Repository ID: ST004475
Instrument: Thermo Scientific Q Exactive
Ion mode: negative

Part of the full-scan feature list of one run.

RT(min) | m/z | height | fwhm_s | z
2.60 | 228.009 | 3.4e5 | 14 | -
2.60 | 98.967 | 2.8e5 | 10 | -
2.60 | 124.988 | 2.7e5 | 8 | -
2.60 | 126.905 | 2.6e5 | 4 | -
2.60 | 140.963 | 2.1e5 | 5 | -
2.60 | 111.009 | 1.6e5 | 8 | -
2.60 | 166.051 | 1.4e5 | 19 | -
2.60 | 191.020 | 1.4e5 | 8 | -
2.60 | 158.847 | 1.4e5 | 11 | -
2.60 | 280.076 | 1.2e5 | 4 | -
2.60 | 145.014 | 1.1e5 | 9 | -
2.60 | 218.000 | 1.1e5 | 4 | -
2.60 | 220.107 | 1.1e5 | 4 | -
2.60 | 243.103 | 1.0e5 | 4 | -
2.60 | 171.831 | 1.0e5 | 6 | -
2.60 | 321.081 | 8.7e4 | 4 | -
2.60 | 186.925 | 8.1e4 | 4 | -
2.60 | 97.965 | 7.6e4 | 4 | -
2.60 | 150.887 | 7.3e4 | 10 | -
2.60 | 119.976 | 6.9e4 | 7 | -
2.60 | 319.056 | 5.9e4 | 5 | -
2.60 | 230.997 | 4.5e4 | 4 | -
2.60 | 133.016 | 3.9e4 | 9 | -
2.60 | 223.997 | 3.9e4 | 4 | -
2.60 | 317.059 | 3.9e4 | 5 | -
2.60 | 139.015 | 3.9e4 | 29 | -
2.60 | 165.981 | 3.8e4 | 5 | -
2.60 | 347.171 | 3.8e4 | 7 | -
2.60 | 211.036 | 3.7e4 | 18 | -
2.60 | 335.171 | 3.7e4 | 7 | -
2.60 | 356.915 | 3.4e4 | 33 | -
2.60 | 186.958 | 3.2e4 | 5 | -
2.61 | 99.009 | 3.2e5 | 6 | -
2.61 | 132.900 | 3.0e5 | 5 | -
2.61 | 112.988 | 2.2e5 | 9 | -
2.61 | 146.082 | 1.9e5 | 4 | -
2.61 | 213.052 | 1.0e5 | 12 | -
2.61 | 157.863 | 7.7e4 | 8 | -
2.61 | 173.829 | 6.4e4 | 7 | -
2.61 | 166.833 | 6.2e4 | 9 | -
2.61 | 83.014 | 5.0e4 | 4 | -
2.61 | 250.048 | 5.0e4 | 5 | -
2.61 | 138.890 | 4.8e4 | 4 | -
2.61 | 130.992 | 4.6e4 | 5 | -
2.61 | 210.842 | 4.5e4 | 9 | -
2.61 | 191.859 | 4.2e4 | 6 | -
2.61 | 252.045 | 3.7e4 | 5 | -
2.61 | 155.046 | 3.5e4 | 7 | -
2.61 | 282.985 | 3.3e4 | 6 | -
2.62 | 171.832 | 1.7e5 | 7 | -
2.62 | 196.811 | 1.0e5 | 8 | -
2.62 | 218.208 | 7.1e4 | 7 | -
2.62 | 156.866 | 5.9e4 | 8 | -
2.62 | 176.836 | 5.4e4 | 5 | -
2.62 | 248.973 | 4.4e4 | 8 | -
2.62 | 329.923 | 4.3e4 | 8 | -
2.62 | 170.082 | 3.9e4 | 17 | -
2.62 | 307.140 | 3.7e4 | 8 | -
2.63 | 389.291 | 2.9e5 | 72 | 1
2.63 | 140.994 | 1.3e5 | 17 | -
2.63 | 174.839 | 1.3e5 | 5 | -
2.63 | 172.842 | 1.2e5 | 6 | -
2.63 | 417.322 | 9.1e4 | 61 | -
2.63 | 154.869 | 9.0e4 | 8 | -
2.63 | 227.016 | 6.6e4 | 13 | -
2.63 | 136.040 | 6.4e4 | 126 | -
2.63 | 203.799 | 5.3e4 | 8 | -
2.63 | 242.042 | 3.9e4 | 16 | -
2.63 | 153.031 | 3.6e4 | 35 | -
2.64 | 193.815 | 2.8e5 | 8 | -
2.64 | 279.233 | 5.8e4 | 27 | -
2.64 | 151.874 | 4.7e4 | 6 | -
2.64 | 312.908 | 3.6e4 | 30 | -
2.64 | 154.881 | 3.4e4 | 6 | -
2.64 | 186.077 | 3.2e4 | 14 | -
2.65 | 152.884 | 7.9e4 | 10 | -
2.65 | 139.998 | 6.5e4 | 15 | -
2.65 | 189.861 | 5.9e4 | 8 | -
2.65 | 179.842 | 4.7e4 | 9 | -
2.65 | 177.845 | 3.6e4 | 9 | -
2.66 | 268.801 | 8.1e4 | 9 | -
2.66 | 112.015 | 3.8e4 | 35 | -
2.67 | 83.001 | 6.5e4 | 11 | -
2.67 | 270.798 | 5.7e4 | 5 | -
2.68 | 100.004 | 5.4e4 | 52 | -
2.68 | 266.804 | 4.7e4 | 9 | -
2.70 | 119.947 | 3.6e5 | 16 | -
2.70 | 157.037 | 2.1e5 | 10 | -
2.70 | 91.031 | 7.3e4 | 5 | -
2.71 | 234.976 | 6.6e4 | 29 | -
2.72 | 96.962 | 3.2e4 | 4 | -
2.73 | 121.944 | 1.1e5 | 14 | -
2.74 | 165.038 | 9.0e4 | 18 | -
2.74 | 80.965 | 5.9e4 | 8 | -
2.74 | 189.858 | 3.6e4 | 17 | -
2.75 | 141.070 | 2.4e5 | 5 | -
2.75 | 127.997 | 4.3e4 | 26 | -
2.75 | 110.976 | 3.8e4 | 9 | -
2.75 | 144.866 | 3.3e4 | 9 | -
2.76 | 140.963 | 2.8e5 | 8 | -
2.77 | 141.071 | 2.9e5 | 21 | -
2.77 | 91.031 | 1.6e5 | 4 | -
2.77 | 88.998 | 8.8e4 | 8 | -
2.77 | 89.052 | 8.2e4 | 10 | -
2.77 | 155.010 | 5.7e4 | 8 | -
2.77 | 158.989 | 4.9e4 | 27 | -
2.78 | 187.861 | 5.4e4 | 18 | -
2.78 | 187.042 | 3.6e4 | 7 | -
2.79 | 126.905 | 3.5e5 | 11 | -
2.79 | 243.010 | 5.6e4 | 181 | -
2.79 | 137.991 | 4.5e4 | 18 | -
2.79 | 162.042 | 4.4e4 | 9 | -
2.80 | 223.020 | 3.1e5 | 21 | -
2.80 | 219.077 | 5.9e4 | 16 | -
2.80 | 171.027 | 4.8e4 | 8 | -
2.80 | 164.042 | 4.7e4 | 18 | -
2.81 | 127.001 | 2.0e5 | 25 | -
2.81 | 133.031 | 6.3e4 | 10 | -
2.81 | 115.021 | 5.1e4 | 11 | -
2.81 | 314.946 | 4.6e4 | 24 | -
2.81 | 164.984 | 4.3e4 | 18 | -
2.81 | 121.072 | 4.2e4 | 28 | -
2.82 | 104.021 | 2.7e5 | 18 | -
2.82 | 186.104 | 2.4e5 | 180 | -
2.82 | 83.050 | 5.1e4 | 13 | -
2.82 | 130.059 | 5.0e4 | 43 | -
2.83 | 202.026 | 5.8e4 | 27 | -
2.83 | 159.103 | 4.9e4 | 60 | -
2.83 | 222.030 | 4.3e4 | 15 | -
2.83 | 78.919 | 3.2e4 | 18 | -
2.84 | 169.087 | 1.2e5 | 185 | -
2.84 | 203.023 | 7.1e4 | 27 | -
2.84 | 269.212 | 6.7e4 | 182 | -
2.84 | 190.044 | 6.2e4 | 8 | -
2.84 | 159.939 | 3.7e4 | 15 | -
2.85 | 246.981 | 7.2e4 | 12 | -
2.85 | 299.006 | 5.1e4 | 18 | -
2.85 | 121.073 | 3.5e4 | 9 | -
2.86 | 140.964 | 2.8e5 | 4 | -
2.86 | 305.023 | 5.4e4 | 13 | -
2.86 | 286.974 | 3.2e4 | 7 | -
2.87 | 143.021 | 2.1e5 | 27 | -
2.87 | 138.988 | 1.6e5 | 19 | -
2.88 | 158.939 | 7.4e4 | 24 | -
2.88 | 300.106 | 6.8e4 | 11 | -
2.89 | 157.872 | 1.1e5 | 19 | -
2.89 | 160.935 | 1.0e5 | 17 | -
2.89 | 181.009 | 5.4e4 | 16 | -
2.89 | 216.088 | 5.1e4 | 21 | -
2.89 | 120.035 | 3.7e4 | 20 | -
2.90 | 155.874 | 3.6e5 | 21 | -
2.90 | 140.963 | 2.8e5 | 5 | -
2.90 | 218.000 | 9.8e4 | 9 | -
2.90 | 174.992 | 8.2e4 | 26 | -
2.90 | 156.912 | 6.0e4 | 13 | -
2.90 | 145.087 | 5.0e4 | 55 | -
2.90 | 182.920 | 4.0e4 | 11 | -
2.90 | 173.118 | 3.7e4 | 31 | -
2.90 | 219.101 | 3.7e4 | 11 | -
2.90 | 99.020 | 3.6e4 | 21 | -
2.91 | 143.991 | 8.8e4 | 14 | -
2.91 | 103.025 | 3.3e4 | 15 | -
2.92 | 246.075 | 2.2e5 | 12 | -
2.92 | 138.860 | 1.3e5 | 24 | -
2.92 | 164.004 | 1.0e5 | 11 | -
2.92 | 157.871 | 7.0e4 | 22 | -
2.92 | 204.970 | 5.2e4 | 12 | -
2.92 | 159.869 | 4.5e4 | 14 | -
2.92 | 184.919 | 3.4e4 | 11 | -
2.92 | 305.161 | 3.4e4 | 26 | -
2.93 | 180.923 | 2.3e5 | 16 | -
2.93 | 151.026 | 1.6e5 | 6 | -
2.93 | 88.040 | 1.5e5 | 19 | -
2.93 | 121.031 | 1.0e5 | 5 | -
2.93 | 185.118 | 8.7e4 | 189 | -
2.93 | 255.981 | 5.8e4 | 5 | -
2.93 | 166.078 | 4.5e4 | 8 | -
2.93 | 154.947 | 4.2e4 | 20 | -
2.93 | 165.068 | 4.1e4 | 7 | -
2.93 | 166.076 | 3.9e4 | 7 | -
2.93 | 280.978 | 3.9e4 | 11 | -
2.93 | 157.994 | 3.8e4 | 20 | -
2.94 | 282.102 | 7.0e4 | 10 | -
2.94 | 283.972 | 6.5e4 | 6 | -
2.94 | 118.030 | 3.5e4 | 30 | -
2.95 | 181.966 | 9.9e4 | 5 | -
2.95 | 295.050 | 5.8e4 | 5 | -
2.95 | 133.051 | 5.5e4 | 28 | -
2.95 | 80.917 | 3.6e4 | 21 | -
2.95 | 105.046 | 3.3e4 | 24 | -
2.96 | 142.998 | 3.0e5 | 8 | -
2.96 | 140.964 | 1.8e5 | 6 | -
2.96 | 162.056 | 9.4e4 | 11 | -
2.96 | 218.208 | 8.1e4 | 6 | -
2.96 | 116.051 | 7.9e4 | 6 | -
2.96 | 255.113 | 5.2e4 | 5 | -
2.96 | 285.086 | 5.2e4 | 10 | -
2.96 | 303.029 | 4.8e4 | 8 | -
2.96 | 221.800 | 4.4e4 | 15 | -
2.96 | 315.145 | 4.0e4 | 17 | -
